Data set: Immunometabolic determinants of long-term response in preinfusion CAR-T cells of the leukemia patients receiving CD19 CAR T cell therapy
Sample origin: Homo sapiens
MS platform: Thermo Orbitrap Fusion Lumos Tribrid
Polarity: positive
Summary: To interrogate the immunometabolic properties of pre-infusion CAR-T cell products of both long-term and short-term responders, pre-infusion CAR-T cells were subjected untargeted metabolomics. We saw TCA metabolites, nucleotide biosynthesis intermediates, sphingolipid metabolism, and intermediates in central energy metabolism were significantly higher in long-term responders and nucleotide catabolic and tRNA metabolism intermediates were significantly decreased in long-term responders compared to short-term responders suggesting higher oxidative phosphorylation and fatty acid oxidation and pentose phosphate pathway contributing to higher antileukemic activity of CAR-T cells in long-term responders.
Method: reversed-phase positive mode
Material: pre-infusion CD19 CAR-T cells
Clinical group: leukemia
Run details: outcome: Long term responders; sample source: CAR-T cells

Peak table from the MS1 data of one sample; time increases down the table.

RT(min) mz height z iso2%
0.56 242.2017 1.9e5 - -
0.56 360.0283 1.6e5 - -
0.57 113.1072 8.2e5 - -
0.57 286.9891 2.3e5 - -
0.59 135.9453 7.0e5 - -
0.60 113.0345 8.4e5 - -
0.60 152.0707 2.4e5 - -
0.60 331.0022 2.4e5 - -
0.60 255.2319 1.6e5 - -
0.61 373.0807 1.2e6 - -
0.61 137.1324 1.0e6 - -
0.61 114.0548 6.9e5 - -
0.61 126.0550 6.9e5 - -
0.61 241.2164 1.6e5 - -
0.62 107.9504 2.4e5 - -
0.64 124.0393 7.8e5 1 -
0.64 127.0754 5.3e5 - -
0.64 185.0922 4.6e5 - -
0.64 123.1168 3.4e5 - -
0.64 138.0658 1.8e5 - -
0.65 137.1324 1.1e6 - -
0.65 371.1235 3.6e5 - -
0.67 135.9453 8.5e5 - -
0.67 327.0083 6.3e5 1 -
0.68 113.9636 1.2e6 - -
0.68 227.0223 8.2e5 - -
0.68 472.4436 4.2e5 - -
0.68 374.0810 4.0e5 - -
0.68 246.2330 1.7e5 - -
0.68 114.0661 1.6e5 - -
0.69 127.0390 7.8e5 - -
0.69 124.0393 7.3e5 - -
0.69 521.1370 2.7e5 - -
0.70 113.1072 8.8e5 - -
0.70 375.0955 6.1e5 - -
0.70 145.0496 5.3e5 - -
0.70 125.0364 5.1e5 - -
0.71 130.0498 7.7e5 - -
0.71 173.1284 5.3e5 - -
0.73 446.1207 7.5e5 - -
